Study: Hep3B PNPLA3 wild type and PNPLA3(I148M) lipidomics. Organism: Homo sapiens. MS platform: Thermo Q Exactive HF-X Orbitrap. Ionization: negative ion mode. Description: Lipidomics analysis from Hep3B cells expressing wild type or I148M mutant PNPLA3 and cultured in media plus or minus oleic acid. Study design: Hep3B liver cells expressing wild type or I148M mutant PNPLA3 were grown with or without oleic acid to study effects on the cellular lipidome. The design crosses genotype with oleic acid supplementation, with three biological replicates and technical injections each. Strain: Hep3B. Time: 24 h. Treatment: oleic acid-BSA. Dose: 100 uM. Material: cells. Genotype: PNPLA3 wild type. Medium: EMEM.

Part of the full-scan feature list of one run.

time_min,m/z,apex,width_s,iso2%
21.96,407.169,5.9e4,21,-
21.96,290.865,4.0e4,19,-
21.98,214.465,6.7e4,6,-
21.98,367.961,6.2e4,13,-
21.98,324.968,4.6e4,15,-
21.98,265.951,4.5e4,18,-
21.99,504.936,3.1e5,15,-
21.99,442.894,1.1e5,21,-
21.99,248.993,4.9e4,11,-
21.99,444.891,4.5e4,21,-
22.00,410.951,7.2e4,21,-
22.00,364.880,5.7e4,12,-
22.00,546.927,4.9e4,15,-
22.00,469.913,4.3e4,18,-
22.02,249.029,1.0e5,8,-
22.03,248.985,4.9e4,7,-
22.03,566.901,4.2e4,15,-
22.05,297.153,7.6e4,231,-
22.05,473.283,4.8e4,86,-
22.06,274.088,4.1e4,7,-
22.06,299.980,4.0e4,13,-
22.08,696.658,4.9e4,14,-
22.09,249.035,8.7e4,10,-
22.14,794.633,7.6e4,13,-
22.15,811.583,4.6e4,9,-
22.15,312.172,4.3e4,53,-
22.17,859.587,1.9e5,14,25
22.17,843.593,8.6e4,13,-
22.17,769.570,6.0e4,11,-
22.17,742.632,3.9e4,11,-
22.18,797.603,3.3e5,11,16
22.20,793.629,1.7e5,14,-
22.23,248.891,7.4e4,5,-
22.23,571.476,4.0e4,16,-
22.25,578.869,9.2e4,23,-
22.25,376.904,4.4e4,16,-
22.26,510.881,9.0e4,44,-
22.26,241.996,8.5e4,5,-
22.26,582.880,5.9e4,23,-
22.26,214.469,5.7e4,7,-
22.27,308.916,6.1e4,18,-
22.27,216.981,5.9e4,16,-
22.27,295.951,5.3e4,37,-
22.27,312.888,4.1e4,17,-
22.29,296.893,9.3e4,17,-
22.29,280.898,6.1e4,19,-
22.31,646.857,6.3e4,37,-
22.32,606.947,8.4e4,21,-
22.32,572.924,7.1e4,42,-
22.34,248.972,3.9e5,26,-
22.34,249.029,1.1e5,11,-
22.35,538.959,1.3e5,49,-
22.35,640.912,5.0e4,24,-
22.38,248.976,6.8e4,5,-
22.38,401.925,5.7e4,22,-
22.39,277.144,4.6e4,57,-
22.42,273.980,5.9e4,37,-
22.42,248.969,5.3e4,5,-
22.44,249.036,9.0e4,6,-
22.44,674.935,6.2e4,108,-
22.56,248.972,2.6e5,8,-
22.61,751.717,4.1e4,55,-
22.62,769.570,8.4e4,15,-
22.65,248.885,4.4e4,14,-
22.66,248.892,5.2e4,10,-
22.76,782.832,3.9e4,79,-
22.79,469.426,4.5e4,7,-
22.80,248.972,3.0e5,140,-
22.82,695.656,8.6e4,51,-
22.82,610.562,7.7e4,151,-
22.96,248.891,4.6e4,12,-
22.97,721.586,5.1e4,33,-
23.02,249.031,5.3e4,11,-
23.05,681.615,5.4e4,86,-
23.07,688.957,4.3e4,81,-
23.07,723.627,4.1e4,99,-
23.08,244.901,2.0e5,193,-
23.08,812.585,4.9e4,34,-
23.10,843.592,1.7e5,32,-
23.10,770.574,6.4e4,23,-
23.10,781.608,4.8e4,52,-
23.14,214.466,6.5e4,13,-
23.14,845.598,5.0e4,28,-
23.14,825.633,4.0e4,22,-
23.16,815.604,1.3e5,33,-
23.17,542.486,4.6e4,93,-
23.19,769.570,1.1e5,32,-
23.21,649.512,6.3e4,39,-
23.22,677.544,6.0e4,127,-
23.25,795.588,4.2e4,34,-
23.32,672.859,6.3e4,7,-
23.33,713.620,1.8e5,150,-
23.33,702.587,1.5e5,156,-
23.33,511.473,6.9e4,23,-
23.33,248.948,6.8e4,15,-
23.33,216.981,6.2e4,13,-
23.33,571.476,4.9e4,15,-
23.33,585.534,4.2e4,47,-
23.33,761.776,4.2e4,9,-
23.33,650.654,4.2e4,30,-
23.35,453.431,3.1e5,180,-
23.35,731.622,2.6e5,153,-
23.35,523.509,2.1e5,30,-
23.35,537.525,2.1e5,126,-
23.35,241.996,1.9e5,6,-
23.35,397.369,1.7e5,149,-
23.35,455.411,1.1e5,25,-
23.35,559.440,8.4e4,19,-
23.35,580.575,5.7e4,5,-
23.35,296.893,5.7e4,9,-
23.35,280.898,4.9e4,17,-
23.35,486.003,4.9e4,10,-
23.35,493.463,4.7e4,12,-
23.35,803.823,4.7e4,11,-
23.35,705.713,4.6e4,13,-
23.35,497.458,4.5e4,16,-
23.36,481.463,3.6e5,151,11
23.36,439.416,3.1e5,127,-
23.36,509.494,3.0e5,78,12
23.36,495.478,2.9e5,126,-
23.36,425.400,2.4e5,194,-
23.36,581.528,1.6e5,180,-
23.36,483.442,1.2e5,31,-
23.36,1011.871,1.1e5,149,-
23.36,607.604,9.8e4,28,-
23.36,286.027,8.8e4,13,-
23.36,486.997,8.2e4,7,-
23.36,498.153,7.9e4,8,-
23.36,539.505,6.5e4,13,-
23.36,242.994,6.3e4,5,-
23.36,513.433,5.4e4,30,-
23.36,531.408,5.3e4,34,-
23.36,587.471,5.3e4,76,-
23.36,567.536,4.8e4,12,-
23.36,376.904,4.6e4,24,-
23.36,497.439,4.3e4,166,-
23.36,678.686,4.2e4,20,-
23.36,845.871,4.2e4,23,-
23.36,621.475,4.0e4,117,-
23.36,308.916,3.9e4,39,-
23.38,467.447,3.7e5,151,11
23.38,565.556,1.7e5,33,-
23.38,551.541,1.5e5,104,-
23.38,411.384,1.4e5,125,-
23.38,593.588,1.3e5,23,-
23.38,249.034,9.2e4,15,-
23.38,615.502,5.8e4,29,-
23.38,637.590,5.7e4,149,-
23.38,295.951,5.6e4,10,-
23.38,789.807,5.2e4,14,-
23.38,248.884,5.2e4,7,-
23.38,569.495,4.5e4,34,-
23.38,742.922,4.5e4,113,-
23.38,204.041,4.5e4,33,-
23.38,471.387,4.3e4,138,-
23.39,709.646,2.7e5,182,-
23.39,757.646,9.2e4,106,-
23.39,622.623,4.7e4,22,-
23.39,714.844,4.3e4,73,-
23.39,248.941,3.9e4,12,-
23.41,556.502,1.7e5,186,-
23.41,714.624,9.4e4,126,-
23.41,727.648,8.7e4,158,-
23.41,214.468,7.2e4,28,-
23.41,640.596,6.9e4,136,-
23.41,471.404,6.8e4,164,-
23.41,773.642,5.7e4,70,-
23.41,398.372,5.2e4,21,-
23.41,313.238,4.8e4,26,-
23.41,553.502,4.7e4,92,-
23.42,609.558,1.8e5,156,-
23.42,582.531,6.6e4,96,-
23.42,369.337,5.5e4,40,-
23.44,611.562,2.1e5,186,-
23.53,514.454,5.3e4,81,-
23.55,525.471,4.8e4,143,-
23.57,743.595,1.8e5,152,-
23.59,685.588,5.8e4,45,-
23.62,583.531,2.6e5,186,-
23.62,597.547,6.3e4,85,-
23.65,716.616,4.8e4,122,-
23.70,667.625,1.1e5,184,-
23.70,744.599,1.0e5,152,-
23.70,703.591,5.4e4,35,-
23.74,736.585,1.7e5,156,-
23.76,763.604,1.2e5,98,-
23.78,1097.859,4.0e4,31,-
23.82,738.583,5.6e4,130,-
23.82,721.586,5.4e4,40,-
23.84,315.254,5.2e4,36,-
23.85,227.982,4.9e4,45,-
23.87,485.420,1.2e5,185,-
23.90,214.464,6.4e4,23,-
23.94,770.574,7.0e4,35,-
23.94,761.605,6.2e4,113,-
23.96,569.515,6.9e4,158,-
23.97,727.600,1.1e5,150,-
23.97,668.627,5.8e4,98,-
24.00,528.470,2.1e5,185,-
24.00,248.945,6.4e4,19,-
24.00,465.431,4.5e4,104,-
24.02,249.029,4.0e4,11,-
24.03,710.650,1.4e5,156,-
24.03,748.619,9.1e4,154,-
24.03,248.887,5.7e4,9,-
24.03,297.059,4.2e4,55,-
24.03,329.233,4.1e4,32,-
24.03,625.578,4.1e4,18,-
24.05,639.594,1.4e5,165,-
24.05,538.529,8.5e4,50,-
24.05,723.686,5.9e4,70,-
24.06,555.499,3.7e5,186,-
24.06,701.584,3.3e5,158,-
24.06,584.534,1.3e5,156,-
24.06,462.323,7.3e4,152,-
24.06,213.911,6.2e4,97,-
24.06,810.909,4.4e4,22,-
24.08,513.452,1.2e5,184,-
24.08,743.632,4.6e4,53,-
24.12,732.625,5.6e4,40,-
24.14,769.570,1.4e5,98,-
24.14,777.634,1.2e5,97,-
24.15,659.454,4.6e4,22,-
24.17,735.582,3.0e5,164,-
24.17,799.610,1.2e5,98,-
24.18,1007.897,5.0e4,93,-
24.21,793.629,2.8e5,97,-
24.23,500.439,1.4e5,185,-
24.23,795.588,5.2e4,96,-
24.32,1017.837,5.1e4,56,-
24.32,249.032,4.6e4,8,-
24.32,815.562,4.3e4,100,-
24.33,1027.866,3.1e5,193,-
24.33,214.464,6.9e4,25,-
24.33,717.611,4.2e4,74,-
24.35,248.945,5.6e4,6,-
24.36,499.436,3.2e5,185,-
24.36,457.388,8.4e4,155,-
24.36,248.888,4.3e4,39,-
24.38,249.030,4.1e4,8,-
24.41,541.485,9.2e4,165,-
24.41,486.423,5.1e4,61,-
24.42,726.645,2.8e5,192,-
24.42,711.654,4.1e4,43,-
24.45,719.587,1.4e5,98,-
24.45,612.565,9.9e4,156,-
24.45,764.608,4.3e4,23,-
24.46,1079.859,4.9e4,31,-
24.46,215.129,4.0e4,56,-
24.48,248.945,5.0e4,7,-
24.49,815.604,1.6e5,97,-
24.49,811.582,9.1e4,97,-
24.49,383.353,6.4e4,97,-
24.51,737.580,1.2e5,133,-
24.52,861.593,1.0e5,60,-
24.52,541.464,6.1e4,96,-
24.52,728.603,5.6e4,124,-
24.52,249.034,4.6e4,18,-
24.55,214.467,6.6e4,17,-
24.57,751.717,4.7e4,33,-
24.57,688.957,4.1e4,36,-
24.61,823.624,4.2e4,94,-
24.63,839.619,1.1e5,98,-
24.63,742.632,5.5e4,94,-
24.64,715.613,9.3e4,38,-
24.64,1097.860,4.0e4,58,-
24.69,860.590,2.6e5,97,-
24.69,840.622,7.1e4,56,-
24.69,629.443,5.9e4,35,-
24.69,249.030,4.7e4,24,-
24.75,1029.873,9.5e4,148,-
24.75,587.472,5.1e4,12,-
24.75,465.431,3.9e4,20,-
24.76,214.464,6.7e4,13,-
24.79,248.889,4.4e4,15,-
24.79,569.494,4.1e4,15,-
24.81,1096.856,8.7e4,40,-
24.82,657.474,6.9e4,93,-
24.84,1018.841,3.9e4,111,-
24.87,778.637,6.6e4,60,-
24.87,795.635,4.2e4,96,-
24.88,214.467,6.8e4,10,-
24.90,798.606,3.6e5,98,-
24.90,713.538,5.2e4,65,-
24.91,794.633,1.6e5,97,-
24.91,841.627,4.7e4,16,-
24.93,1095.853,1.3e5,56,-
24.94,720.590,6.9e4,97,-
24.94,685.506,6.1e4,39,-
24.94,781.608,5.9e4,95,-
24.96,762.601,2.4e5,98,-
24.96,659.454,4.3e4,30,-
24.99,299.919,2.5e5,201,-
25.00,843.593,2.9e5,60,23
25.00,214.464,5.5e4,11,-
25.02,236.930,3.4e5,7,-
25.02,204.940,2.6e5,7,-
25.02,233.930,2.5e5,14,-
25.02,724.873,1.9e5,5,-
25.02,234.929,1.8e5,7,-
25.02,230.931,1.8e5,5,-
25.02,202.939,1.4e5,17,-
25.02,792.861,1.2e5,5,-
25.02,206.942,1.1e5,6,-
25.02,203.941,9.5e4,8,-
25.02,860.849,6.9e4,5,-
25.02,201.940,5.0e4,6,-
25.04,468.897,3.0e5,5,-
25.04,514.893,2.7e5,5,-
25.04,536.884,2.7e5,5,-
25.04,656.885,2.7e5,5,-
25.04,604.872,2.6e5,5,-
25.04,672.859,1.9e5,4,-
25.04,582.880,1.8e5,6,-
25.04,367.907,1.6e5,9,-
25.04,650.867,1.5e5,5,-
25.04,566.903,1.4e5,5,-
25.04,740.847,1.3e5,4,-
25.04,634.891,1.1e5,5,-
25.04,435.894,9.2e4,7,-
25.04,718.855,8.4e4,5,-
25.04,808.835,7.5e4,4,-
25.04,439.889,6.8e4,6,-
25.04,484.871,6.4e4,4,-
25.04,702.878,6.2e4,4,-
25.04,507.876,5.2e4,6,-
25.04,734.830,5.0e4,5,-
25.04,540.904,4.9e4,6,-
25.04,876.823,4.9e4,4,-
25.04,770.866,4.8e4,4,-
25.04,624.867,4.8e4,7,-
25.04,692.855,4.2e4,5,-
25.04,556.879,4.1e4,6,-
25.04,744.866,4.0e4,4,-
25.04,330.899,4.0e4,5,-
25.05,264.934,3.8e5,5,-
25.05,400.909,3.5e5,5,-
25.05,446.905,3.5e5,5,-
25.05,430.928,2.5e5,6,18
25.05,498.916,1.6e5,5,-
25.05,530.867,9.6e4,5,-
25.05,394.892,9.4e4,5,-
25.05,371.901,7.8e4,7,-
25.05,336.942,7.5e4,5,-
25.05,462.880,7.2e4,6,-
25.05,326.905,7.1e4,5,-
25.05,786.843,6.3e4,5,-
25.05,396.891,6.1e4,6,-
25.05,598.854,6.0e4,5,-
25.05,560.886,5.9e4,6,-
25.05,404.929,5.7e4,5,-
25.05,416.883,5.4e4,4,-
25.05,620.846,5.3e4,5,-
25.05,472.917,5.0e4,6,-
25.05,666.842,4.9e4,4,-
25.05,464.878,4.2e4,5,-
25.05,254.917,4.2e4,5,-
25.05,488.893,4.1e4,5,-
25.07,288.937,2.6e5,11,13
25.07,272.959,1.4e5,5,24
25.07,362.876,1.0e5,8,-
25.07,356.924,9.4e4,6,-
25.07,424.911,8.8e4,5,-
25.07,260.916,7.5e4,7,-
25.07,328.904,6.9e4,5,-
25.07,492.899,5.8e4,6,-
25.07,268.954,5.6e4,6,-
25.07,340.946,5.3e4,3,-
25.07,258.917,5.1e4,5,-
25.07,476.921,5.0e4,4,-
25.07,408.934,4.5e4,4,-
25.07,644.850,4.3e4,7,-
25.07,576.863,4.2e4,11,-
25.10,288.140,1.4e5,11,-
25.10,274.088,5.7e4,11,-
25.10,203.928,4.5e4,11,-
25.12,218.878,3.8e5,4,-
25.12,804.577,2.8e5,6,-
25.12,830.592,1.3e5,6,-
25.12,303.913,1.0e5,12,-
25.12,207.931,9.7e4,8,-
25.12,317.965,7.7e4,6,-
25.12,245.983,5.6e4,16,-
25.12,247.983,5.5e4,6,-
25.12,237.930,5.3e4,7,-
25.12,778.559,5.0e4,3,-
25.12,420.841,4.8e4,5,-
25.12,260.036,4.2e4,19,-
25.13,508.876,4.2e4,43,-
25.15,557.834,2.9e5,6,-
25.15,660.709,2.8e5,4,-
25.15,469.781,2.8e5,4,-
25.15,500.784,2.3e5,4,-
25.15,553.839,2.3e5,5,25
25.15,465.787,2.3e5,5,-
25.15,390.871,1.3e5,8,12
25.15,372.901,1.2e5,20,-
25.15,656.715,1.2e5,4,73
25.15,607.775,9.0e4,6,-
25.15,502.780,8.8e4,6,-
